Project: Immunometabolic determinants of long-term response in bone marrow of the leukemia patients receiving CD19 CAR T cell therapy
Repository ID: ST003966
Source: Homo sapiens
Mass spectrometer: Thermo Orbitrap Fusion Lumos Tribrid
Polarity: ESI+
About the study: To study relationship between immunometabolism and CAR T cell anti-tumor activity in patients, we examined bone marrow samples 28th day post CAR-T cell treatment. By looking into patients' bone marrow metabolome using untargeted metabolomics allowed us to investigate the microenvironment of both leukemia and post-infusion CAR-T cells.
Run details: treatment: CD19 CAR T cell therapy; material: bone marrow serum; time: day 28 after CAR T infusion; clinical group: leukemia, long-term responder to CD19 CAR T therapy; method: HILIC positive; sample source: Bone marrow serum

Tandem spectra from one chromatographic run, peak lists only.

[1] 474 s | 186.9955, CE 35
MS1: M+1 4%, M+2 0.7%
mass=104.992 y=100

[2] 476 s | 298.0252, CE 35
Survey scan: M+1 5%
mass=134.018 y=100

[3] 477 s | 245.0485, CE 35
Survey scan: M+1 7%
mass=80.948 y=22; mass=104.992 y=6; mass=134.018 y=100

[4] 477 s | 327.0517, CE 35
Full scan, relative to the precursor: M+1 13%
mass=134.018 y=100; mass=245.048 y=3

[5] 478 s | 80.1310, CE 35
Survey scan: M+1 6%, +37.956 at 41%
mass=42.042 y=8; mass=43.926 y=3; mass=44.046 y=34; mass=47.898 y=3; mass=48.074 y=4
mass=60.074 y=30; mass=61.092 y=7; mass=62.088 y=100

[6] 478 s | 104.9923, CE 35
mass=42.016 y=30; mass=44.049 y=56; mass=56.010 y=38; mass=58.065 y=99; mass=60.081 y=76
mass=64.016 y=100; mass=95.049 y=39

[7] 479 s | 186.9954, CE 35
mass=42.904 y=5; mass=44.049 y=6; mass=55.992 y=5; mass=104.992 y=100; mass=179.794 y=6

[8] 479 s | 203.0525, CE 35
mass=46.968 y=100; mass=62.981 y=68; mass=88.929 y=41; mass=100.075 y=74; mass=100.112 y=69
mass=124.970 y=46; mass=142.073 y=42; mass=165.848 y=39; mass=179.805 y=46; mass=187.820 y=46

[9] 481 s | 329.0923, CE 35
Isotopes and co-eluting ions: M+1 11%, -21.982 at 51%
mass=86.993 y=8; mass=98.984 y=6; mass=134.019 y=42; mass=158.030 y=8; mass=176.041 y=100

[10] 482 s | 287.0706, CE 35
mass=55.964 y=4; mass=62.981 y=5; mass=83.045 y=4; mass=86.993 y=8; mass=90.978 y=4
mass=111.943 y=4; mass=113.987 y=4; mass=119.105 y=4; mass=122.139 y=4; mass=134.018 y=66
mass=154.888 y=4; mass=158.030 y=9; mass=176.040 y=100; mass=238.110 y=4; mass=273.240 y=4

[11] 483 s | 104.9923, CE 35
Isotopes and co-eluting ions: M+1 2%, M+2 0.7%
mass=41.978 y=28; mass=44.049 y=35; mass=45.033 y=26; mass=47.046 y=26; mass=58.065 y=69
mass=60.080 y=82; mass=64.015 y=100; mass=79.054 y=26; mass=95.049 y=49

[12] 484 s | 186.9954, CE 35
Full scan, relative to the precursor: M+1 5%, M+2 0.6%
mass=104.992 y=100

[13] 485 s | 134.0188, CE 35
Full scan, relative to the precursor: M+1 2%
mass=53.048 y=81; mass=57.939 y=67; mass=58.065 y=99; mass=88.075 y=73; mass=98.930 y=68
mass=134.018 y=100

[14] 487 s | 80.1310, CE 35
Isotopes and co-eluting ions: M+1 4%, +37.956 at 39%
mass=42.042 y=11; mass=44.046 y=33; mass=50.993 y=4; mass=60.074 y=28; mass=61.092 y=8
mass=62.088 y=100; mass=64.076 y=4

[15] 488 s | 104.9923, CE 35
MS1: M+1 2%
mass=43.018 y=37; mass=44.049 y=28; mass=45.033 y=68; mass=58.065 y=80; mass=59.068 y=30
mass=60.080 y=100; mass=64.015 y=87

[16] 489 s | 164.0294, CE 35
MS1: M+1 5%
mass=62.981 y=100; mass=120.003 y=16; mass=164.029 y=5

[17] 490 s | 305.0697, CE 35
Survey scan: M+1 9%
mass=62.981 y=22; mass=120.003 y=34; mass=164.029 y=100

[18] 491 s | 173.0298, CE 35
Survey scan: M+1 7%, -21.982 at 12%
mass=62.982 y=10; mass=86.096 y=21; mass=97.976 y=9; mass=173.029 y=100

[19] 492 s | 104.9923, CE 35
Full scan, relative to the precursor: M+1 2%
mass=43.018 y=41; mass=44.049 y=41; mass=45.033 y=74; mass=58.065 y=100; mass=60.081 y=62
mass=64.015 y=84; mass=87.044 y=36; mass=102.007 y=27

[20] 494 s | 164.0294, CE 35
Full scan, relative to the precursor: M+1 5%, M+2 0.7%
mass=62.981 y=100; mass=120.003 y=16; mass=164.029 y=6

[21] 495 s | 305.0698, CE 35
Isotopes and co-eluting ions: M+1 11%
mass=62.981 y=19; mass=120.003 y=27; mass=164.029 y=100

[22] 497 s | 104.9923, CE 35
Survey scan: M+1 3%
mass=44.049 y=32; mass=45.033 y=57; mass=48.976 y=26; mass=58.065 y=91; mass=60.081 y=84
mass=62.959 y=26; mass=64.015 y=100; mass=85.948 y=31; mass=95.049 y=35

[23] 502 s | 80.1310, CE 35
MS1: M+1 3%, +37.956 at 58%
mass=42.042 y=11; mass=44.046 y=41; mass=44.929 y=5; mass=45.976 y=4; mass=60.074 y=33
mass=61.092 y=8; mass=62.088 y=100

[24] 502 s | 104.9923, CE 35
mass=42.034 y=39; mass=44.049 y=100; mass=45.033 y=61; mass=58.065 y=67; mass=60.080 y=100
mass=64.015 y=92; mass=74.026 y=34; mass=95.049 y=58

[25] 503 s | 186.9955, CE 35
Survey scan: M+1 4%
mass=40.061 y=7; mass=41.389 y=10; mass=50.405 y=7; mass=50.725 y=12; mass=59.168 y=7
mass=59.542 y=8; mass=69.322 y=8; mass=80.331 y=8; mass=92.146 y=8; mass=94.220 y=7
mass=98.786 y=8; mass=104.992 y=100; mass=113.033 y=8; mass=147.206 y=7; mass=149.681 y=7
mass=160.510 y=7; mass=178.285 y=17; mass=178.292 y=12

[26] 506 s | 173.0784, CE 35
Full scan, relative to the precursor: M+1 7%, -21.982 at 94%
mass=70.065 y=100; mass=86.096 y=7; mass=146.085 y=5; mass=173.078 y=7

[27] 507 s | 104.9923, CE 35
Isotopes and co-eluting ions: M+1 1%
mass=44.049 y=29; mass=45.033 y=43; mass=58.065 y=55; mass=60.081 y=100; mass=64.016 y=36
mass=95.049 y=34

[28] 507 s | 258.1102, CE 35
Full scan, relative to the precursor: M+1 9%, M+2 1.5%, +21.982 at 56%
mass=60.080 y=7; mass=86.096 y=20; mass=104.107 y=100; mass=124.999 y=21; mass=184.073 y=4

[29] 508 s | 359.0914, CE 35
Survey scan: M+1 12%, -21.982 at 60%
mass=173.030 y=5; mass=191.040 y=100

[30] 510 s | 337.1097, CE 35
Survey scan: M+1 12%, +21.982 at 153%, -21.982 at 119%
mass=173.030 y=5; mass=191.040 y=100
